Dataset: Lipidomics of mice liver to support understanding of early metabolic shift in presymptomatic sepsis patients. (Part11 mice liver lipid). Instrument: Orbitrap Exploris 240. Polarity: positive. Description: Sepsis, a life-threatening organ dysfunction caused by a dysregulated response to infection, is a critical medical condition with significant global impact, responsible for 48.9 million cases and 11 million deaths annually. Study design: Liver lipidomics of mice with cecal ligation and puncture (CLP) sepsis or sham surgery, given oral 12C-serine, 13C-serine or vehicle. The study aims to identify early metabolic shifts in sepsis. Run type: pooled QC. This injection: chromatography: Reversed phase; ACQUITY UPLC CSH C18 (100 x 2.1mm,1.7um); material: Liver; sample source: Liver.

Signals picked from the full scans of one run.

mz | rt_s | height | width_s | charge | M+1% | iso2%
243.183 | 33 | 9.4e6 | 3 | 2 | 27 | -
485.358 | 33 | 6.1e6 | 3 | 1 | 29 | 6
384.772 | 34 | 4.1e6 | 3 | 2 | 48 | -
202.180 | 35 | 1.7e7 | 3 | 1 | 13 | -
316.212 | 35 | 2.7e7 | 3 | 1 | 18 | -
599.390 | 36 | 1.0e7 | 3 | 1 | 39 | -
300.199 | 36 | 4.9e6 | 3 | - | - | -
513.353 | 36 | 2.1e6 | 4 | - | - | -
221.111 | 36 | 1.9e8 | 3 | 1 | 12 | 4
238.099 | 37 | 1.0e9 | 4 | 1 | 14 | 34
207.057 | 37 | 4.7e7 | 4 | 1 | 10 | 29
220.089 | 37 | 2.7e7 | 3 | 1 | 14 | 37
441.788 | 37 | 4.0e6 | 2 | 2 | 32 | -
240.080 | 37 | 3.0e6 | 3 | - | - | -
202.078 | 38 | 2.1e7 | 3 | 1 | 10 | -
203.086 | 38 | 4.7e6 | 3 | - | - | -
224.084 | 38 | 5.2e6 | 3 | 1 | 13 | 27
430.244 | 39 | 8.7e6 | 4 | 1 | 27 | -
344.207 | 40 | 2.1e6 | 3 | 1 | 17 | -
713.422 | 41 | 3.2e6 | 4 | 1 | 41 | 9
205.079 | 43 | 2.4e7 | 3 | 1 | 11 | 5
449.349 | 44 | 1.4e7 | 3 | 1 | 28 | 4
393.286 | 44 | 8.0e6 | 3 | 1 | 26 | -
376.260 | 44 | 5.9e6 | 3 | 1 | 25 | -
453.167 | 44 | 8.1e6 | 4 | 1 | 24 | 8
415.211 | 45 | 2.6e8 | 3 | 1 | 26 | 4
488.301 | 45 | 1.5e8 | 3 | 1 | 31 | 6
460.269 | 45 | 1.1e8 | 4 | 1 | 30 | 6
432.238 | 45 | 7.9e7 | 3 | 1 | 28 | 4
474.285 | 45 | 2.4e7 | 4 | 1 | 31 | 5
202.078 | 45 | 9.4e6 | 3 | 1 | 17 | -
458.254 | 45 | 7.2e6 | 3 | 1 | 23 | -
281.138 | 45 | 6.4e6 | 3 | 1 | 22 | -
846.442 | 45 | 4.3e6 | 3 | 1 | 54 | -
295.118 | 45 | 3.8e6 | 3 | 1 | 16 | -
437.194 | 45 | 3.4e6 | 5 | 1 | 33 | -
397.201 | 45 | 3.4e6 | 3 | 1 | 26 | -
502.316 | 45 | 3.1e6 | 3 | 1 | 31 | -
652.304 | 45 | 2.7e6 | 3 | 1 | 50 | 50
736.353 | 45 | 2.5e6 | 3 | 1 | 45 | -
516.332 | 45 | 2.1e6 | 3 | - | - | -
250.119 | 46 | 3.8e6 | 3 | - | - | -
390.219 | 49 | 4.5e6 | 3 | 1 | 24 | 3
568.340 | 59 | 5.2e7 | 3 | 1 | 34 | 7
526.293 | 62 | 9.9e6 | 3 | 1 | 30 | 6
746.526 | 62 | 2.7e6 | 3 | 1 | 45 | 11
596.335 | 62 | 2.2e6 | 3 | 1 | 32 | 6
544.340 | 63 | 3.1e7 | 4 | 1 | 32 | 7
702.500 | 63 | 3.8e6 | 3 | 1 | 36 | 10
520.340 | 64 | 3.5e7 | 4 | 1 | 28 | 5
434.170 | 64 | 5.7e6 | 3 | 1 | 31 | 20
658.474 | 64 | 5.0e6 | 3 | 1 | 33 | 9
371.101 | 64 | 3.5e6 | 3 | 1 | 29 | 18
411.094 | 64 | 2.7e6 | 4 | 1 | 30 | 21
297.082 | 65 | 9.8e6 | 3 | - | - | -
223.064 | 65 | 6.5e6 | 3 | - | - | -
389.112 | 65 | 6.2e6 | 3 | 1 | 33 | 16
299.062 | 65 | 3.9e6 | 3 | - | - | -
554.288 | 65 | 2.5e6 | 3 | 1 | 33 | 9
298.082 | 65 | 2.1e6 | 3 | - | - | -
502.293 | 65 | 1.3e7 | 4 | 1 | 29 | 6
614.447 | 65 | 4.4e6 | 3 | 1 | 33 | 12
570.421 | 67 | 4.2e6 | 3 | 1 | 31 | 7
526.395 | 67 | 2.8e6 | 3 | 1 | 29 | -
546.356 | 71 | 2.4e6 | 4 | 1 | 31 | 6
356.389 | 73 | 7.3e6 | 3 | 1 | 25 | 3
330.337 | 77 | 8.3e6 | 3 | 1 | 22 | 3
400.342 | 79 | 2.4e6 | 4 | 1 | 25 | 4
522.355 | 80 | 1.0e7 | 4 | 1 | 29 | 6
496.340 | 81 | 8.2e7 | 3 | 1 | 27 | 5
426.358 | 83 | 2.6e6 | 4 | 1 | 27 | -
529.399 | 85 | 9.4e6 | 4 | 1 | 29 | 6
454.293 | 85 | 3.8e6 | 3 | 1 | 21 | 6
463.131 | 85 | 5.3e7 | 3 | 1 | 40 | 24
371.101 | 85 | 2.5e7 | 3 | 1 | 30 | 17
508.188 | 85 | 2.3e7 | 4 | 1 | 45 | 25
297.082 | 85 | 2.2e7 | 3 | - | - | -
445.120 | 85 | 1.8e7 | 3 | 1 | 38 | 22
223.064 | 85 | 1.7e7 | 3 | - | - | -
480.157 | 85 | 1.1e7 | 3 | 1 | 39 | 23
522.355 | 85 | 1.0e7 | 4 | 1 | 27 | 5
299.062 | 85 | 8.2e6 | 3 | - | - | -
485.113 | 85 | 8.2e6 | 3 | 1 | 40 | 20
501.086 | 85 | 6.1e6 | 3 | 1 | 37 | 33
298.082 | 85 | 4.2e6 | 3 | - | - | -
202.078 | 85 | 3.8e6 | 3 | 1 | 11 | -
522.204 | 85 | 3.0e6 | 3 | 1 | 46 | 27
299.078 | 85 | 2.8e6 | 3 | 1 | 15 | -
355.070 | 85 | 2.6e6 | 3 | 1 | 40 | 15
281.051 | 85 | 2.3e6 | 3 | 1 | 20 | 13
224.062 | 85 | 2.2e6 | 3 | 1 | 7 | 9
604.363 | 86 | 3.7e6 | 3 | 1 | 32 | 10
531.274 | 86 | 2.2e6 | 4 | 1 | 33 | 8
468.389 | 86 | 2.0e6 | 3 | 1 | 27 | -
480.309 | 89 | 4.9e6 | 3 | 1 | 26 | 4
654.332 | 94 | 3.8e6 | 3 | 1 | 38 | 8
482.361 | 95 | 2.5e7 | 4 | 1 | 28 | 4
508.376 | 100 | 2.6e6 | 4 | 1 | 29 | 5
358.368 | 109 | 1.0e7 | 4 | 1 | 24 | 3
524.371 | 115 | 4.8e7 | 4 | 1 | 29 | 6
298.347 | 119 | 4.0e6 | 4 | 1 | 15 | -
582.207 | 120 | 3.8e7 | 4 | 1 | 49 | 33
575.105 | 120 | 4.4e6 | 3 | 1 | 52 | 38
559.131 | 120 | 3.3e6 | 3 | 1 | 40 | 30
554.176 | 121 | 1.4e8 | 4 | 1 | 50 | 34
371.101 | 121 | 1.0e8 | 4 | 1 | 31 | 18
537.149 | 121 | 3.2e7 | 4 | 1 | 49 | 33
519.139 | 121 | 1.2e7 | 4 | 1 | 49 | 28
482.324 | 121 | 9.9e6 | 5 | 1 | 30 | 8
355.070 | 121 | 7.9e6 | 4 | 1 | 33 | 19
596.223 | 121 | 5.9e6 | 4 | 1 | 48 | 28
202.078 | 121 | 5.6e6 | 4 | 1 | 14 | -
223.064 | 121 | 4.8e6 | 4 | - | - | -
284.331 | 123 | 6.6e6 | 4 | 1 | 23 | -
714.605 | 129 | 3.1e6 | 5 | 1 | 38 | 11
686.574 | 130 | 1.1e7 | 4 | 1 | 40 | 10
353.266 | 130 | 7.0e6 | 3 | 1 | 17 | 3
745.514 | 130 | 4.7e6 | 3 | 1 | 47 | 11
415.237 | 130 | 3.4e6 | 5 | 1 | 22 | 3
685.577 | 130 | 2.5e6 | 5 | - | - | -
707.503 | 130 | 2.2e6 | 5 | 1 | 43 | 14
691.529 | 130 | 8.2e6 | 5 | 1 | 42 | 10
371.101 | 134 | 4.4e6 | 5 | 1 | 30 | 18
431.384 | 134 | 2.3e6 | 4 | 1 | 27 | 4
440.410 | 135 | 5.1e7 | 4 | 1 | 30 | 5
656.226 | 175 | 2.9e7 | 5 | 1 | 62 | 44
371.101 | 175 | 2.5e7 | 5 | 1 | 29 | 20
223.064 | 175 | 1.7e7 | 5 | - | - | -
445.120 | 175 | 6.8e6 | 5 | 1 | 40 | 22
649.124 | 175 | 5.5e6 | 5 | 1 | 47 | 46
670.242 | 175 | 4.1e6 | 5 | 1 | 48 | 40
633.150 | 175 | 2.3e6 | 5 | - | - | -
628.195 | 176 | 3.0e8 | 5 | 1 | 59 | 42
611.168 | 176 | 1.4e7 | 5 | 1 | 58 | 41
202.078 | 176 | 8.7e6 | 4 | 1 | 13 | -
593.157 | 176 | 7.4e6 | 5 | 1 | 47 | 49
355.070 | 176 | 4.0e6 | 5 | 1 | 27 | 18
224.062 | 176 | 2.4e6 | 5 | - | - | -
634.151 | 176 | 2.1e6 | 4 | - | - | -
381.298 | 189 | 1.3e7 | 4 | 1 | 22 | 3
742.637 | 189 | 1.1e7 | 4 | 1 | 48 | 12
747.592 | 189 | 6.4e6 | 5 | 1 | 44 | 10
801.576 | 189 | 5.0e6 | 4 | 1 | 49 | 14
443.268 | 189 | 3.2e6 | 5 | 1 | 26 | 5
741.640 | 189 | 2.6e6 | 4 | - | - | -
770.668 | 191 | 2.2e6 | 5 | 1 | 44 | 11
445.120 | 193 | 8.3e6 | 3 | 1 | 40 | 23
522.204 | 193 | 7.0e6 | 3 | 1 | 44 | 28
554.176 | 195 | 2.1e6 | 3 | 1 | 39 | 28
468.441 | 196 | 2.7e7 | 3 | 1 | 32 | 5
371.316 | 199 | 5.7e6 | 3 | 1 | 26 | 3
393.298 | 199 | 2.6e6 | 4 | 1 | 24 | 3
371.101 | 205 | 2.5e6 | 3 | 1 | 29 | 18
478.178 | 205 | 2.3e6 | 3 | 1 | 41 | 24
723.588 | 207 | 2.4e6 | 4 | 1 | 49 | 13
362.298 | 207 | 2.1e6 | 4 | 2 | 47 | -
538.145 | 214 | 1.5e7 | 3 | 1 | 50 | 32
521.118 | 214 | 1.2e7 | 3 | 1 | 49 | 30
723.588 | 217 | 2.1e6 | 4 | 1 | 53 | 12
532.391 | 221 | 2.9e6 | 5 | 1 | 34 | 8
540.426 | 223 | 4.4e6 | 4 | 1 | 41 | -
758.276 | 224 | 8.4e6 | 3 | 1 | 61 | 44
884.543 | 224 | 5.9e6 | 5 | 1 | 72 | 15
685.187 | 224 | 4.9e6 | 4 | - | - | -
315.093 | 224 | 2.1e6 | 4 | 1 | 29 | -
702.213 | 225 | 5.1e8 | 4 | 1 | 65 | 49
730.245 | 225 | 4.3e7 | 4 | 1 | 72 | 49
744.261 | 225 | 6.8e6 | 4 | 1 | 57 | 40
667.177 | 225 | 6.4e6 | 4 | 1 | 60 | 47
445.120 | 225 | 6.3e6 | 4 | 1 | 45 | 26
723.142 | 225 | 5.4e6 | 4 | 1 | 62 | 61
371.101 | 225 | 4.4e6 | 4 | - | - | -
686.187 | 225 | 3.6e6 | 4 | - | - | -
687.186 | 225 | 2.8e6 | 4 | 1 | 53 | -
707.169 | 225 | 2.3e6 | 4 | - | - | -
223.064 | 225 | 2.3e6 | 4 | - | - | -
729.225 | 225 | 2.3e6 | 3 | - | - | -
372.102 | 225 | 2.0e6 | 3 | - | - | -
202.078 | 225 | 9.5e6 | 5 | 1 | 12 | -
593.158 | 225 | 3.8e6 | 5 | 1 | 60 | 38
203.086 | 225 | 2.2e6 | 4 | - | - | -
338.342 | 235 | 2.7e6 | 4 | 1 | 23 | 3
836.544 | 243 | 2.0e6 | 5 | 1 | 55 | 20
596.223 | 249 | 2.1e7 | 4 | 1 | 51 | 34
519.139 | 249 | 3.0e6 | 4 | 1 | 43 | 29
762.180 | 261 | 4.1e6 | 7 | 1 | 69 | 58
552.197 | 267 | 6.1e6 | 5 | 1 | 49 | 33
822.482 | 270 | 4.8e6 | 5 | 1 | 55 | 21
801.552 | 270 | 4.6e6 | 5 | 1 | 53 | 16
829.584 | 270 | 3.3e6 | 5 | 1 | 52 | 17
612.163 | 273 | 2.3e7 | 5 | 1 | 56 | 40
552.197 | 283 | 4.4e6 | 4 | 1 | 52 | 33
776.232 | 285 | 3.5e8 | 5 | 1 | 74 | 61
804.264 | 285 | 2.8e7 | 5 | 1 | 72 | 57
741.195 | 285 | 3.8e6 | 5 | - | - | -
202.078 | 286 | 9.4e6 | 5 | 1 | 12 | -
832.295 | 286 | 5.9e6 | 5 | 1 | 81 | 63
797.161 | 286 | 5.0e6 | 5 | 1 | 58 | 62
818.280 | 286 | 4.6e6 | 5 | 1 | 68 | 49
742.196 | 286 | 3.0e6 | 4 | - | - | -
